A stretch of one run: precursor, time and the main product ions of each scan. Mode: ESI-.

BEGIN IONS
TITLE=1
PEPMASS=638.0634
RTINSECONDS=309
141.017 32
146.044 29
223.017 8
228.050 100
250.023 5
305.018 7
310.047 21
332.031 21
392.050 20
414.040 13
END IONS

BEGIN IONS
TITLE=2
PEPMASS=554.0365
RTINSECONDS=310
59.016 12
141.017 100
142.025 50
143.021 41
144.023 24
223.019 13
224.019 13
225.026 16
226.028 8
308.029 13
END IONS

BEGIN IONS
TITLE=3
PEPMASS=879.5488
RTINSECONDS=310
141.017 20
223.019 16
305.021 58
387.025 100
388.026 29
469.029 51
470.033 25
551.028 34
552.031 27
633.029 12
END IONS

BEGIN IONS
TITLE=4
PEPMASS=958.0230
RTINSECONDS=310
141.020 33
223.017 23
305.025 100
306.025 25
387.025 95
388.023 39
469.025 60
470.027 43
551.031 30
552.028 20
END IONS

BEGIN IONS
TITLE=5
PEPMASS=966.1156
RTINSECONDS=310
387.033 54
469.029 65
474.054 54
551.024 67
556.056 48
578.038 100
638.077 63
660.046 97
742.054 89
824.055 45
END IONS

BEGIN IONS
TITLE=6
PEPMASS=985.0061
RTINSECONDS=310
410.983 8
492.987 11
574.992 26
656.995 58
738.995 100
740.003 4
820.996 64
821.979 3
903.000 13
END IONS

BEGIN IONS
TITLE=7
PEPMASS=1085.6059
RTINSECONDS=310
305.021 63
387.033 52
551.028 85
633.033 59
635.032 53
656.981 69
715.032 47
716.020 47
739.006 100
821.004 67
END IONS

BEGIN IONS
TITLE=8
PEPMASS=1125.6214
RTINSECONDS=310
387.019 33
469.025 40
551.024 50
633.033 100
634.037 49
715.043 59
716.035 51
797.037 58
798.045 82
880.038 32
END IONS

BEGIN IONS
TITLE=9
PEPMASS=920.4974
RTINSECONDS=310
141.017 22
223.018 15
305.023 57
387.022 100
469.026 64
551.028 63
552.025 10
633.037 35
715.040 21
797.046 11
END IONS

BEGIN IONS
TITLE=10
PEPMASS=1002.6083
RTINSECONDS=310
141.019 36
305.021 77
387.028 97
469.029 99
551.028 100
633.030 92
634.041 38
715.033 81
716.036 43
797.038 49
END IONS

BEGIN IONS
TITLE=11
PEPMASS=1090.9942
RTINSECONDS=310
141.016 44
305.021 65
387.028 77
469.026 66
551.031 41
633.019 42
716.036 45
844.952 57
926.980 100
1008.958 78
END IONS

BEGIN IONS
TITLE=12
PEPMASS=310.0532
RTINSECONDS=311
59.013 9
74.030 36
84.052 9
98.031 18
104.033 9
116.038 100
146.050 81
END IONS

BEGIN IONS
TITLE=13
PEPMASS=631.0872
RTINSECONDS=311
116.034 100
146.050 100
END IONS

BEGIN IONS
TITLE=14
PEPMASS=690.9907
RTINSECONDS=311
116.974 31
141.019 26
198.073 14
198.975 37
223.022 24
280.976 100
305.023 24
362.985 89
444.979 24
526.964 14
END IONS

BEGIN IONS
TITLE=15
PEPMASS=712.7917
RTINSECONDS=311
116.976 100
280.986 100
302.990 50
362.979 100
363.087 50
384.971 50
385.007 50
387.033 50
444.076 50
444.991 50
END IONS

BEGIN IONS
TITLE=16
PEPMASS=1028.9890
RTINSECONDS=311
387.014 41
455.012 31
469.011 31
537.011 55
551.031 41
619.013 61
633.030 76
701.030 100
715.036 52
783.033 52
END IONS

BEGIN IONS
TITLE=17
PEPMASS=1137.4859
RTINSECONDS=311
141.019 34
305.023 58
387.022 61
469.029 100
551.041 45
633.040 48
715.040 46
984.995 28
985.997 27
1067.016 36
END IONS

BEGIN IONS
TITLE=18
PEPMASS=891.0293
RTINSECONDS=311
59.015 14
141.015 99
223.017 32
305.026 92
387.028 100
469.035 27
574.985 14
656.999 22
738.999 51
821.005 51
END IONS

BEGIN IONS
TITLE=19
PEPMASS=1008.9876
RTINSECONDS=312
141.014 10
305.018 16
387.028 13
551.025 10
598.967 10
680.956 23
762.937 63
844.968 100
926.903 10
926.967 52
END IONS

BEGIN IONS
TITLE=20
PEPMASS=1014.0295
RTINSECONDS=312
141.019 47
223.015 18
305.021 91
387.025 100
469.023 73
551.038 37
633.037 29
820.997 28
902.987 45
985.026 47
END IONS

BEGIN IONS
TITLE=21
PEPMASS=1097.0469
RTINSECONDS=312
141.017 67
223.022 38
305.026 99
387.030 79
388.029 33
469.029 62
551.031 97
633.040 100
715.025 45
797.033 29
END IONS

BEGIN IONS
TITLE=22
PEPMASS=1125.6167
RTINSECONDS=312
387.025 35
469.026 50
551.035 48
633.030 100
634.038 56
715.040 73
716.040 59
797.037 75
798.045 97
880.039 41
END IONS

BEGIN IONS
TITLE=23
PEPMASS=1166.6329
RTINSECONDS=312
305.018 44
387.019 65
469.026 59
551.031 73
633.030 100
715.032 81
716.036 46
797.033 70
879.051 46
961.042 60
END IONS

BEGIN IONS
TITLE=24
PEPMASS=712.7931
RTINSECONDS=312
141.017 6
246.982 11
303.004 6
305.023 6
328.981 100
384.913 6
384.938 6
410.984 80
466.959 8
548.949 11
END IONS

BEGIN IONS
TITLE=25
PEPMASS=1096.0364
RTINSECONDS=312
305.021 66
387.025 100
469.026 62
551.035 54
633.033 37
715.036 37
797.033 22
902.996 22
985.008 36
1066.988 32
END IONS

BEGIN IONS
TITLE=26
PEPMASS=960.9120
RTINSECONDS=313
141.017 4
305.021 22
387.025 44
469.029 98
551.028 79
633.029 100
715.036 38
797.041 8
END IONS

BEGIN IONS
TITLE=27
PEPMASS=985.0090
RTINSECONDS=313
410.983 7
469.026 8
492.984 9
551.031 7
574.989 26
633.029 8
656.992 65
738.995 100
820.997 60
903.000 15
END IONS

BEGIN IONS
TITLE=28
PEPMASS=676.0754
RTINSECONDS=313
141.017 80
142.023 8
184.061 100
223.015 28
266.061 30
305.026 42
306.020 11
348.066 62
387.036 16
430.075 31
END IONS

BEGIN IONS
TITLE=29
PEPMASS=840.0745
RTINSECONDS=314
141.015 61
305.023 87
348.069 91
387.019 94
388.023 37
389.029 37
430.060 100
469.026 68
512.065 48
594.070 41
END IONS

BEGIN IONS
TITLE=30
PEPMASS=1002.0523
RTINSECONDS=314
141.017 21
305.021 64
387.025 90
469.029 93
551.032 100
633.037 92
715.037 80
797.042 53
879.039 32
961.047 27
END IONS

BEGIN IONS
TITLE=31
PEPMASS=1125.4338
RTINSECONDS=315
387.025 20
469.026 30
551.029 35
633.034 84
715.037 66
716.037 14
797.038 100
798.046 22
879.039 34
961.043 24
END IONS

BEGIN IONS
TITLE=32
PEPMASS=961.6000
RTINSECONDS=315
305.023 54
387.025 77
469.026 100
470.031 46
551.031 69
552.031 40
633.037 62
634.038 53
715.040 23
716.044 26
END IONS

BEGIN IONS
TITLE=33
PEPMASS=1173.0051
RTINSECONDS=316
305.023 43
387.025 52
469.026 42
551.028 34
633.026 30
634.038 22
715.036 22
926.959 40
1008.966 100
1090.947 89
END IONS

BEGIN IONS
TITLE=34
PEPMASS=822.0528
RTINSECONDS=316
328.986 29
410.984 100
411.987 50
492.978 47
493.993 48
574.989 30
575.990 59
656.982 13
657.990 41
739.993 11
END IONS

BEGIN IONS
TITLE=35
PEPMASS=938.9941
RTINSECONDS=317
305.016 52
364.969 41
387.025 41
446.988 52
447.033 71
469.029 31
528.989 92
610.992 100
692.988 41
796.951 41
END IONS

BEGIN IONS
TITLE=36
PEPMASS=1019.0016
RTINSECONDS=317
526.994 29
608.986 37
630.949 13
690.992 79
712.971 31
772.988 46
794.965 64
854.997 24
876.974 100
958.975 43
END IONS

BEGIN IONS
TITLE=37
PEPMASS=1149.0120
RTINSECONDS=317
656.989 8
738.999 19
820.997 68
821.996 3
903.001 89
903.993 5
985.009 100
986.010 6
1067.002 27
1149.018 4
END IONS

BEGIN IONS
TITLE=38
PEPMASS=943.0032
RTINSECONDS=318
141.019 100
223.020 16
305.019 44
387.017 16
410.990 16
614.989 57
615.010 21
656.989 16
696.978 62
778.985 59
END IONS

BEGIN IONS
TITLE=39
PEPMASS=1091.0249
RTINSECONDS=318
680.964 7
715.037 4
762.965 24
844.961 50
845.949 4
926.960 100
927.995 6
1008.972 83
1009.954 7
1010.003 5
END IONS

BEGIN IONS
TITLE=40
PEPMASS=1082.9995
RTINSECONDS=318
305.028 52
387.023 63
469.029 54
551.035 77
633.030 79
715.041 100
739.000 53
797.038 55
879.035 58
961.052 50
END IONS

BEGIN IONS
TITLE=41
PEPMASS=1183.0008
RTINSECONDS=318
794.957 19
794.989 14
854.997 31
876.958 28
876.987 27
936.980 21
958.966 100
1018.985 19
1040.974 81
1122.957 91
END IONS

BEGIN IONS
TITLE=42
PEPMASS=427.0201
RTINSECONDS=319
59.015 31
141.022 100
181.009 3
END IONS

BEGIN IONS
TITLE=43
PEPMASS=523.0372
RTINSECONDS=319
59.014 3
99.006 3
141.019 100
181.011 6
195.043 6
246.982 10
277.038 16
328.979 10
359.039 6
410.981 10
END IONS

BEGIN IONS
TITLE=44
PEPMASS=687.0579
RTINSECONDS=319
59.012 6
141.019 8
246.978 44
277.047 8
305.026 8
328.979 100
359.044 15
410.981 28
441.037 6
492.997 8
END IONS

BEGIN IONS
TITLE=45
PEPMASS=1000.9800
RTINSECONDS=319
305.019 52
387.025 53
551.022 48
574.992 53
633.030 59
656.992 58
715.037 59
738.999 100
754.971 80
821.005 92
END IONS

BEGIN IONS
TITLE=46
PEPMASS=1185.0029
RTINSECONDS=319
387.031 60
551.025 60
715.025 60
960.969 100
960.995 80
961.030 60
1020.995 80
1042.955 60
1043.001 80
1124.959 80
END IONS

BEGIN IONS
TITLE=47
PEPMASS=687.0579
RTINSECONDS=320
141.017 75
195.998 19
196.061 19
223.013 19
277.043 33
359.036 100
410.990 19
441.046 62
574.979 23
576.996 19
END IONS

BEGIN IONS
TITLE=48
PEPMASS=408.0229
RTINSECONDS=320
78.958 16
96.012 8
96.972 12
135.056 8
145.045 12
163.057 29
223.925 12
261.026 20
283.010 100
326.013 54
END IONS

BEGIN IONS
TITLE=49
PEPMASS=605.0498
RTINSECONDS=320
59.014 17
141.015 29
277.040 100
283.010 10
328.981 14
359.041 67
410.989 14
412.980 10
441.048 14
492.981 10
END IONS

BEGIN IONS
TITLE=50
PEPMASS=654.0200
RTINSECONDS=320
277.042 3
326.013 11
359.044 3
408.021 100
490.000 6
END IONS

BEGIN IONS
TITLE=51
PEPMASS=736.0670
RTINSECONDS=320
141.014 4
326.011 12
408.021 100
409.017 8
410.969 4
490.015 75
572.020 11
654.027 4
END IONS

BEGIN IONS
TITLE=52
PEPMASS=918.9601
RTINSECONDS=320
305.021 38
387.022 40
469.025 29
492.981 57
551.028 24
574.982 100
633.043 35
656.992 96
672.967 22
739.002 55
END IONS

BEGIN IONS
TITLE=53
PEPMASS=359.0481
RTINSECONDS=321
59.009 33
177.021 33
195.047 100
218.005 33
END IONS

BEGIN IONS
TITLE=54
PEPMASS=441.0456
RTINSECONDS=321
72.991 20
114.014 20
114.055 20
141.017 40
177.031 60
195.039 100
196.055 20
217.999 20
259.032 40
277.045 100
END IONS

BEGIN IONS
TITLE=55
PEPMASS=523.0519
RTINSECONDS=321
141.022 18
143.021 6
155.000 12
195.037 12
196.062 12
259.037 12
277.045 100
330.982 12
359.047 18
410.992 12
END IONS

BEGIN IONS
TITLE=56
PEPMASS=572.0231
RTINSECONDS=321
195.039 4
277.045 12
283.015 15
326.011 100
328.986 4
408.009 76
409.032 8
END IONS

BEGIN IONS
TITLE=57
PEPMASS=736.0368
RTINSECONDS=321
326.016 11
408.018 100
409.017 5
490.025 68
491.020 5
572.014 14
654.034 5
END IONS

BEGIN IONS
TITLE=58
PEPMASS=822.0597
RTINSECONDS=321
328.983 16
410.992 86
411.984 98
492.984 62
493.986 76
574.992 38
575.993 100
656.992 27
657.993 61
740.000 16
END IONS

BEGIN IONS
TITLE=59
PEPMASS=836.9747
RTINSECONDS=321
305.028 60
328.978 43
387.019 100
410.992 94
411.990 59
469.022 79
492.984 73
493.992 64
574.995 85
633.033 54
END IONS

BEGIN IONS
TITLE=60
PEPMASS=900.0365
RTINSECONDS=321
141.020 18
305.035 18
387.019 30
469.025 24
490.022 40
492.997 18
572.014 46
654.020 100
735.999 18
736.022 30
END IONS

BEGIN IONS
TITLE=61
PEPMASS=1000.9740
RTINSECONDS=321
305.021 32
469.029 51
574.985 47
656.995 79
715.032 37
739.002 100
754.967 37
821.000 91
836.969 38
903.004 32
END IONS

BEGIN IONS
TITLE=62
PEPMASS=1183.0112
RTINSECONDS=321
469.019 12
794.952 18
854.975 24
876.998 24
936.996 18
958.960 57
1018.988 18
1040.990 100
1041.970 18
1122.969 84
END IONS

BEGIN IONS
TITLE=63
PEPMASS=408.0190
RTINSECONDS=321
78.958 6
96.970 6
163.058 27
172.960 6
213.993 6
261.029 8
283.010 100
284.011 6
326.014 79
END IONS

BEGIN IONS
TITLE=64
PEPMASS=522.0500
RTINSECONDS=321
59.016 49
141.019 94
246.977 26
277.045 11
315.028 11
328.978 100
358.044 18
410.995 76
411.981 11
440.046 11
END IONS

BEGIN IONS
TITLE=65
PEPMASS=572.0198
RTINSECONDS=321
141.016 9
261.024 6
283.010 15
326.014 92
328.989 9
408.012 100
END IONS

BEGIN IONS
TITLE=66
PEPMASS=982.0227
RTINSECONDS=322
141.017 20
223.015 15
408.007 15
408.024 20
490.003 38
551.035 15
572.021 41
654.020 100
736.034 70
818.016 60
END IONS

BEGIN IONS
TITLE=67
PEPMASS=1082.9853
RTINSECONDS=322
387.022 21
469.023 21
657.003 29
715.032 34
738.987 62
820.985 100
836.981 34
902.996 68
918.980 41
919.014 41
END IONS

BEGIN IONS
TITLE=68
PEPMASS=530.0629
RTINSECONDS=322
118.975 6
141.017 4
141.027 4
202.031 10
202.045 33
283.159 4
284.054 100
366.051 13
410.986 4
END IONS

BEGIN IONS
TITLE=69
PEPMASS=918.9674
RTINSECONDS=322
305.021 37
387.022 39
410.992 33
469.020 21
492.991 27
551.031 34
574.985 53
656.992 100
739.003 70
754.963 36
END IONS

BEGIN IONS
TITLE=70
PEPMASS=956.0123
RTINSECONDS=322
59.012 29
141.019 100
223.022 18
305.021 22
306.033 9
387.030 18
464.003 13
469.026 13
627.013 13
628.030 13
END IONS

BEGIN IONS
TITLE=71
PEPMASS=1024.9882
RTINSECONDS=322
141.017 51
223.020 27
305.026 27
387.025 27
697.003 45
762.980 34
778.945 34
779.012 74
844.952 34
860.981 100
END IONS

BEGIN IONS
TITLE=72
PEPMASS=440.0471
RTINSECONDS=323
59.016 32
110.987 16
121.042 16
141.017 49
163.058 16
224.110 32
226.055 32
246.984 100
247.989 32
328.986 65
END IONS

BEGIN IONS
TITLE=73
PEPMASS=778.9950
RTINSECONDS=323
141.015 13
246.981 38
305.018 6
328.986 100
368.965 6
410.983 35
450.965 6
492.987 5
532.993 24
614.984 16
END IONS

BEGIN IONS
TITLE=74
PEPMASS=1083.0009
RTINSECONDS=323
387.024 32
656.995 40
739.001 80
820.995 100
836.980 42
902.994 91
918.949 53
984.984 74
985.020 36
1000.987 40
END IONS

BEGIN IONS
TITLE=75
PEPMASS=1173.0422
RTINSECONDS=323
141.020 4
680.955 4
762.952 5
844.958 18
926.953 47
1008.964 100
1009.947 10
1010.000 6
1090.964 97
1091.971 6
END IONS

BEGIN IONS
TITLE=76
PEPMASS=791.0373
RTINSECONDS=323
141.020 80
216.998 40
223.023 40
299.008 80
368.976 40
381.005 100
381.027 60
410.989 60
463.001 80
485.017 60
END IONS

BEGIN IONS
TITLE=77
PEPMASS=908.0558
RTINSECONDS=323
141.019 100
216.990 33
299.006 33
305.025 67
381.005 33
387.013 100
403.020 33
469.016 100
499.042 67
876.972 67
END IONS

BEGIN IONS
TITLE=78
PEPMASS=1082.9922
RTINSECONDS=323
574.974 17
656.995 31
672.952 17
739.001 84
754.989 36
820.991 97
836.968 50
902.986 96
918.970 100
1000.960 28
END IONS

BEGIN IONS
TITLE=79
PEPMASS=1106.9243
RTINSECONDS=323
305.028 35
844.962 58
860.922 35
861.004 44
926.957 68
942.966 100
943.009 35
1008.964 49
1024.921 44
1025.002 35
END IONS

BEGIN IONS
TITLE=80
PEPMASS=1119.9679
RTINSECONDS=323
48.051 14
61.990 14
141.017 100
223.017 21
305.015 49
387.019 71
388.026 14
469.022 14
551.040 14
792.030 14
END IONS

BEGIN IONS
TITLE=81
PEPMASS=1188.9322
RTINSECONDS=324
387.038 32
926.944 32
926.974 32
1008.938 43
1008.960 78
1024.934 59
1090.964 82
1106.917 100
1106.987 60
1188.917 61
END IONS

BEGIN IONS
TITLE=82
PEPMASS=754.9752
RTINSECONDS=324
141.017 8
223.015 7
305.013 10
328.986 30
387.033 6
410.984 100
492.997 32
551.025 5
574.979 16
590.975 4
END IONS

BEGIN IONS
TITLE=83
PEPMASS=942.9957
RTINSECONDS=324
141.016 41
223.024 22
305.021 13
410.987 14
574.985 13
614.982 100
696.988 51
738.999 13
778.996 48
860.989 17
END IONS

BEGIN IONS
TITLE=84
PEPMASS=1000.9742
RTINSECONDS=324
492.984 22
574.996 47
656.999 65
672.982 20
738.991 100
754.975 55
821.001 88
836.965 42
902.983 21
918.981 17
END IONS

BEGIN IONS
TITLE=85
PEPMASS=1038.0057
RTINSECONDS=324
59.018 11
141.017 100
223.018 14
305.026 29
387.019 21
388.029 7
469.026 7
574.992 7
656.981 11
738.980 11
END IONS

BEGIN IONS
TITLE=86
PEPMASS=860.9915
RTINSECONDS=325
59.013 17
141.019 43
246.978 26
492.978 26
532.994 47
614.989 100
656.996 34
680.945 26
696.992 81
778.992 26
END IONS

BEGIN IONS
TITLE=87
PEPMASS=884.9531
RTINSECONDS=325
141.011 67
141.019 33
305.033 33
328.986 67
410.984 67
574.982 100
614.975 67
638.951 67
720.921 100
802.924 67
END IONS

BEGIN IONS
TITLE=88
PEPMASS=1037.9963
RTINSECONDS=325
59.016 25
141.016 100
223.022 33
305.031 41
387.017 16
680.960 16
762.961 33
844.935 33
844.964 33
873.980 16
END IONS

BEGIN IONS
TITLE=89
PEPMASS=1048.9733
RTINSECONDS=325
141.014 100
305.026 50
387.019 50
802.947 50
844.956 75
884.935 75
884.952 75
926.942 50
926.993 50
966.919 50
END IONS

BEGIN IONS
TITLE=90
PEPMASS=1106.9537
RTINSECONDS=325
223.022 50
387.025 75
762.965 50
844.960 100
926.955 75
942.925 75
942.963 100
1008.962 75
1008.989 75
1024.932 75
END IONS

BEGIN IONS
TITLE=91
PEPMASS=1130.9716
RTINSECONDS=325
141.021 100
223.020 33
387.036 67
469.014 33
884.948 67
966.927 67
967.002 67
1008.953 33
1048.917 67
1048.944 100
END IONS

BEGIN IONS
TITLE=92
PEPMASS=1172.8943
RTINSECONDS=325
141.017 4
305.023 4
387.028 4
680.956 4
844.952 21
926.976 40
1008.962 100
1009.975 6
1090.961 100
1091.959 6
END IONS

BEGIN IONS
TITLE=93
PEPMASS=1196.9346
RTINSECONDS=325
141.017 17
786.919 17
950.954 23
1008.944 17
1032.860 17
1032.878 17
1032.892 37
1032.932 69
1114.938 100
1196.918 80
END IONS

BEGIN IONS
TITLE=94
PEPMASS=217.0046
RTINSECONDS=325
57.002 16
59.017 33
71.012 16
75.012 100
89.025 8
135.033 65
135.045 16
156.978 8
END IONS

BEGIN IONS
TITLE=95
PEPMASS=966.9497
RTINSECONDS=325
141.019 60
368.968 40
450.977 40
638.914 40
638.954 40
720.931 60
720.969 40
802.922 80
802.954 100
884.921 100
END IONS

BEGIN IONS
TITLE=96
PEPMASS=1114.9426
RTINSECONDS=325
141.014 20
223.015 13
305.020 20
786.913 20
868.889 13
868.935 33
950.913 73
950.974 20
1032.921 100
1114.940 57
END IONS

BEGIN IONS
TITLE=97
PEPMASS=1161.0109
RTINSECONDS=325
48.043 17
141.020 86
223.019 59
305.015 76
387.035 71
469.025 42
876.968 33
936.999 25
958.955 33
1040.953 100
END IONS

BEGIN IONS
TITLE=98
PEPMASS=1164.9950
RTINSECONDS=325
738.986 27
821.000 55
836.980 24
902.982 100
918.970 68
919.017 45
984.985 71
1000.973 68
1067.000 30
1082.973 30
END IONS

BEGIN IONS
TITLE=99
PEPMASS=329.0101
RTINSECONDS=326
59.016 100
141.020 65
164.978 11
164.989 5
246.979 5
END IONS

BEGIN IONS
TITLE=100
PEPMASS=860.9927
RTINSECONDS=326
328.981 16
410.989 30
450.992 16
532.977 50
574.998 21
598.949 21
614.984 100
656.991 21
696.972 62
697.010 26
END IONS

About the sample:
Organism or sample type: Homo sapiens
Mass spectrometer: ABI Sciex 6600 TripleTOF
Strain: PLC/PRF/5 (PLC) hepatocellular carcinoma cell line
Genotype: circLARP2 knockout
Material: Cultured cells
This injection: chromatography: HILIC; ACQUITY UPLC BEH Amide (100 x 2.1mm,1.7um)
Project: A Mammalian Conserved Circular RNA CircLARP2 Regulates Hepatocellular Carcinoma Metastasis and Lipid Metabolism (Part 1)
